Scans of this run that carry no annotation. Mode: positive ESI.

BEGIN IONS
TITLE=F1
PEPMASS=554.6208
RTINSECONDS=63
94.1117 100
95.1179 12
114.1276 8
176.0501 4
262.0678 8
273.9492 12
320.0407 13
356.8969 11
368.8994 11
436.9042 6
456.8868 12
462.9987 16
474.0219 9
477.1772 12
537.9938 10
END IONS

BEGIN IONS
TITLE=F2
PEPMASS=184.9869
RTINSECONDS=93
97.9747 21
98.9582 12
99.9735 20
101.9486 100
101.9682 16
102.9432 7
107.0357 19
110.9731 14
116.9705 12
118.9656 9
119.9588 18
120.9294 20
126.9667 21
128.9613 16
128.9862 20
136.9647 19
139.0620 13
140.9553 16
152.9505 6
158.9661 16
159.9700 15
168.9815 17
169.1057 7
179.9256 17
END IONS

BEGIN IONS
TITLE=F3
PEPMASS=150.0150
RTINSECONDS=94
90.9733 12
91.9440 13
104.0081 20
110.0150 11
110.0379 5
117.0716 12
122.0218 6
124.9965 11
132.0099 9
134.1002 24
135.1040 100
137.1070 11
150.0136 8
END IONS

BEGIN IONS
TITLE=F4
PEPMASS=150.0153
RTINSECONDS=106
90.9762 36
104.0101 44
109.0589 14
110.0045 10
116.9274 30
120.0796 26
122.0174 19
134.9437 27
135.1057 100
137.1163 33
END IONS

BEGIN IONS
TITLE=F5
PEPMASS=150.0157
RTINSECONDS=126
90.9792 11
94.8735 10
111.0068 15
120.0819 9
122.9713 15
128.0118 8
135.1046 100
136.1093 20
150.0138 17
END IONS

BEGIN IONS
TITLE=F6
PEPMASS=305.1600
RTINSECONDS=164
112.9971 8
142.9711 5
146.0164 9
149.0039 7
149.0379 8
155.9011 7
171.0811 5
172.1109 7
180.9283 7
191.1419 6
212.9733 10
226.9053 9
229.0328 9
238.0192 11
243.9167 3
244.9154 9
252.9463 11
272.0616 7
280.9403 7
288.9217 5
296.0110 7
303.2347 3
305.1564 100
END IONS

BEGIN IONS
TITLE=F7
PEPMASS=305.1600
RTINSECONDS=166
113.9044 5
116.0405 9
135.0479 10
135.9468 10
144.9123 7
145.0249 8
155.0524 6
156.0751 9
166.0863 7
174.9106 6
190.9438 6
191.0813 7
195.0661 10
195.1162 8
199.0246 10
216.9385 8
226.9053 10
229.8829 9
238.9320 8
248.0900 8
251.8911 5
256.9255 5
263.8749 5
263.8992 8
266.9291 12
289.2364 7
297.7907 6
305.1609 100
END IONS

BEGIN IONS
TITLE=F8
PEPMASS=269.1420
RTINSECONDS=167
95.0612 15
96.0616 7
102.9696 6
103.0538 14
112.0876 16
112.9210 5
113.0903 4
122.0725 6
130.0647 100
131.0709 18
132.0695 7
138.9684 7
158.0605 5
161.0444 6
163.9695 8
167.0033 6
174.8968 7
202.1449 7
208.0502 4
211.9551 7
227.1123 9
END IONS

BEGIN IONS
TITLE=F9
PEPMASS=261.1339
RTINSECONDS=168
144.9507 55
152.0291 46
154.9409 48
161.0697 60
164.9726 32
206.9379 29
214.9295 48
217.0882 46
218.9380 54
219.9300 29
230.9373 43
236.9490 100
252.9504 37
END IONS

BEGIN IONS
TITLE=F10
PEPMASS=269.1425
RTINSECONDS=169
95.0608 16
96.0578 6
98.9821 6
103.0504 7
110.0715 5
112.0838 8
114.9177 7
128.0816 6
130.0657 100
131.0684 8
132.9676 6
134.0323 10
156.8967 6
158.0593 14
159.0679 7
160.9156 7
189.0429 6
201.0457 5
END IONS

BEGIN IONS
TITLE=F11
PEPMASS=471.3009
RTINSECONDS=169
136.0722 8
160.0760 9
160.9838 10
176.1103 6
192.1008 100
193.1071 24
198.9714 8
209.0504 9
225.9501 10
263.1771 62
264.1801 10
276.9648 5
286.0435 6
291.1146 7
299.1248 8
308.9100 8
325.9745 10
336.1567 6
343.1916 9
344.1102 10
350.6794 7
353.0013 7
356.8744 6
379.0518 9
386.9073 5
400.6540 8
414.8230 9
453.3078 6
END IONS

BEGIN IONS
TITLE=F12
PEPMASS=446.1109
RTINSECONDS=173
97.0284 79
119.0416 15
136.0618 100
136.0929 18
137.0577 21
140.0472 19
149.0257 15
160.9230 18
167.1189 16
188.1353 16
196.0707 15
214.9118 14
219.0452 18
226.1234 16
259.8652 15
264.0106 14
305.8601 20
309.9248 17
311.1874 18
325.8807 15
329.8771 13
331.8971 19
334.0287 16
334.1089 14
386.1439 14
389.3377 16
408.2379 13
410.8638 15
END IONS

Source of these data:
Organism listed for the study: Scleractinia
Acquired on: maXis
Preparation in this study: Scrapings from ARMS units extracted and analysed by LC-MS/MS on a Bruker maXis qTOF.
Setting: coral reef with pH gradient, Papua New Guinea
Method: maXis qTOF LC-MS
Material: ARMS unit scrapings
Dataset: Papua New Guinea pH gradient ARMS
Tags: marine, coral, ARMS
Accession: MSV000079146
